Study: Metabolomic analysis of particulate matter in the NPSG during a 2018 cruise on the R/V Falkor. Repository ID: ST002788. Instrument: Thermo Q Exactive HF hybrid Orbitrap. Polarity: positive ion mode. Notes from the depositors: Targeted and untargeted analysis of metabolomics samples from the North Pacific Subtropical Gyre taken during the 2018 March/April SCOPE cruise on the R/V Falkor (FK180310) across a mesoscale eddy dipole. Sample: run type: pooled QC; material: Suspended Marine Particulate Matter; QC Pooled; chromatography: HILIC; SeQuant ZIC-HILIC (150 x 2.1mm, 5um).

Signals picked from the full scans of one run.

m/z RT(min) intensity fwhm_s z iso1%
143.107 1.56 3.8e4 8 - -
177.114 1.57 6.3e4 19 - -
115.051 1.57 4.5e4 20 - -
90.056 1.57 3.9e4 9 - -
376.197 1.59 5.0e4 54 - -
281.138 1.59 4.2e4 54 - -
311.020 1.59 3.7e4 20 - -
110.105 1.59 3.5e4 11 - -
161.133 1.59 3.5e4 13 - -
348.202 1.60 1.9e5 28 - -
134.071 1.60 4.7e4 17 - -
304.212 1.60 4.5e4 9 - -
130.134 1.60 4.0e4 11 - -
325.164 1.60 3.9e4 12 - -
434.239 1.62 4.1e4 25 - -
244.118 1.62 3.5e4 9 - -
287.148 1.63 6.3e4 417 - -
448.254 1.63 3.8e4 16 - -
256.264 1.65 5.9e4 34 - -
175.098 1.65 4.7e4 14 - -
360.238 1.65 3.5e4 15 - -
280.176 1.66 1.2e5 9 - -
316.212 1.66 5.7e4 23 - -
192.138 1.66 5.4e4 15 - -
216.086 1.66 4.9e4 4 - -
315.143 1.66 3.5e4 7 - -
228.196 1.68 2.2e5 26 - -
217.107 1.68 1.1e5 418 - -
158.027 1.68 5.4e4 31 - -
263.149 1.68 5.2e4 5 - -
329.196 1.68 3.8e4 15 - -
98.985 1.70 1.2e5 6 - -
195.102 1.70 1.1e5 517 - -
219.123 1.70 6.7e4 6 - -
272.186 1.70 5.6e4 17 - -
165.071 1.70 4.9e4 37 - -
331.175 1.70 4.6e4 30 - -
273.170 1.70 4.1e4 29 - -
183.113 1.70 3.9e4 11 - -
232.191 1.70 3.8e4 11 - -
255.159 1.71 1.2e5 121 - -
149.060 1.71 6.7e4 60 - -
85.040 1.71 6.0e4 16 - -
211.109 1.71 5.6e4 5 - -
163.133 1.71 5.4e4 11 - -
354.212 1.71 3.9e4 20 - -
220.133 1.73 5.8e4 9 - -
352.233 1.73 3.5e4 5 - -
130.098 1.74 1.2e5 12 - -
94.547 1.76 5.2e4 39 - -
294.191 1.77 5.6e4 100 - -
196.170 1.79 2.1e5 9 - -
193.123 1.79 1.4e5 125 - -
162.103 1.79 3.9e4 4 - -
142.086 1.79 3.5e4 15 - -
476.307 1.80 7.0e4 6 - -
192.124 1.80 5.0e4 5 - -
106.066 1.80 4.2e4 32 - -
290.269 1.80 3.9e4 13 - -
462.271 1.80 3.7e4 7 - -
432.280 1.82 1.7e5 8 - -
184.170 1.83 1.8e5 14 - -
136.022 1.83 3.7e4 15 - -
133.101 1.85 7.3e4 364 - -
243.207 1.85 5.9e4 120 - -
193.144 1.85 5.4e4 8 - -
126.092 1.85 4.7e4 42 - -
346.186 1.85 3.7e4 4 - -
269.175 1.87 6.9e4 456 - -
304.212 1.87 4.4e4 14 - -
327.201 1.88 7.4e4 6 - -
177.091 1.88 5.3e4 120 - -
295.190 1.88 4.4e4 52 - -
167.118 1.90 4.2e4 13 - -
138.103 1.91 2.3e5 4 - -
142.098 1.91 2.1e5 5 - -
102.067 1.91 2.0e5 4 - -
181.109 1.91 2.0e5 4 - -
168.113 1.91 1.9e5 7 - -
139.098 1.91 1.8e5 7 - -
155.093 1.91 1.6e5 5 - -
220.155 1.91 7.7e4 11 - -
134.071 1.91 7.0e4 5 - -
175.098 1.91 6.4e4 16 - -
127.050 1.91 5.5e4 65 - -
283.175 1.94 2.4e5 6 - -
184.104 1.94 3.4e4 8 - -
243.159 1.96 5.0e4 42 - -
299.185 1.96 3.4e4 8 - -
267.159 1.97 1.1e5 425 - -
149.931 1.97 1.0e5 5 - -
269.138 1.97 9.7e4 135 - -
147.931 1.97 9.1e4 6 - -
149.096 1.97 9.0e4 466 - -
279.890 1.97 7.7e4 8 - -
143.107 1.97 6.5e4 31 - -
223.097 1.97 5.9e4 290 - -
147.117 1.97 5.6e4 132 - -
272.186 1.97 4.0e4 10 - -
203.092 1.97 3.7e4 8 - -
